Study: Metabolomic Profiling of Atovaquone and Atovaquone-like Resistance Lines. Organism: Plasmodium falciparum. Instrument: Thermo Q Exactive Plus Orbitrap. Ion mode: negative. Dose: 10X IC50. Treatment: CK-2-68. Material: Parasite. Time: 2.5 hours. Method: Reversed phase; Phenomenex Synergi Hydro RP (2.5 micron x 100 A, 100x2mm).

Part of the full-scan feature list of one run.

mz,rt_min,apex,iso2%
184.098,15.23,4.5e5,-
505.875,15.23,1.9e5,-
506.108,15.23,1.6e5,-
158.921,15.23,1.1e5,-
138.092,15.23,9.5e4,-
195.150,15.24,2.3e5,-
282.148,15.25,2.1e5,34
287.198,15.25,1.6e5,-
532.443,15.27,1.9e5,-
174.113,15.28,6.9e5,-
289.185,15.28,3.4e5,-
291.156,15.28,9.6e4,-
618.922,15.30,1.2e5,-
242.140,15.31,5.5e5,-
252.091,15.31,1.7e5,-
528.237,15.31,1.4e5,-
590.927,15.31,1.2e5,-
241.085,15.31,9.9e4,-
289.166,15.32,2.2e5,-
230.140,15.32,2.1e5,-
160.935,15.32,1.1e5,-
442.093,15.32,9.7e4,-
349.106,15.33,1.7e5,34
153.015,15.33,1.3e5,-
152.019,15.33,1.0e5,-
199.098,15.34,4.7e5,-
187.061,15.34,4.2e5,-
415.354,15.34,1.7e5,-
373.151,15.35,3.3e5,-
205.105,15.35,1.9e5,-
617.585,15.35,1.6e5,-
203.093,15.35,1.5e5,-
411.396,15.36,1.6e5,-
181.087,15.36,1.1e5,-
374.255,15.36,1.1e5,-
265.127,15.36,9.3e4,-
313.130,15.37,2.5e5,-
203.110,15.37,1.6e5,-
332.208,15.37,1.5e5,-
151.020,15.37,9.2e4,-
254.067,15.38,7.3e5,-
200.129,15.39,6.0e5,-
191.073,15.39,2.1e5,-
163.039,15.39,1.2e5,-
173.118,15.39,9.1e4,-
194.030,15.40,1.1e5,-
195.027,15.40,1.1e5,-
113.097,15.41,2.2e5,-
212.166,15.41,2.0e5,-
240.124,15.41,1.5e5,-
244.192,15.41,9.4e4,-
314.234,15.42,1.5e5,-
258.171,15.42,1.0e5,-
212.093,15.42,1.0e5,-
216.124,15.43,2.6e5,-
228.124,15.43,2.1e5,-
266.213,15.43,1.7e5,-
723.194,15.43,1.6e5,-
288.218,15.43,1.3e5,-
289.213,15.43,9.2e4,-
316.213,15.44,2.0e5,-
650.621,15.44,1.5e5,-
288.246,15.44,1.3e5,-
511.975,15.44,1.2e5,-
215.056,15.44,1.1e5,-
296.187,15.45,2.7e5,-
247.155,15.45,1.1e5,-
301.213,15.45,1.1e5,-
215.176,15.45,9.6e4,-
158.119,15.46,3.3e5,-
222.150,15.46,1.7e5,-
549.952,15.46,1.7e5,-
289.093,15.46,1.6e5,-
125.097,15.46,1.5e5,-
256.156,15.46,1.4e5,-
212.129,15.46,1.3e5,-
225.113,15.46,1.1e5,-
217.108,15.46,9.6e4,-
201.113,15.46,9.5e4,-
316.249,15.46,9.4e4,-
224.129,15.46,3.5e5,-
270.208,15.46,3.4e5,-
228.197,15.46,3.2e5,-
298.239,15.46,2.1e5,-
397.307,15.46,1.8e5,-
171.103,15.46,1.7e5,-
259.166,15.46,1.6e5,-
154.087,15.46,1.4e5,-
211.098,15.46,1.4e5,-
117.056,15.46,1.2e5,-
227.177,15.46,1.1e5,-
515.406,15.46,1.1e5,-
191.093,15.46,1.0e5,-
284.151,15.46,9.3e4,-
348.257,15.47,2.7e5,14
276.199,15.47,2.4e5,-
173.129,15.47,1.3e5,-
357.276,15.47,1.2e5,-
246.171,15.48,4.2e5,-
392.264,15.48,3.2e5,-
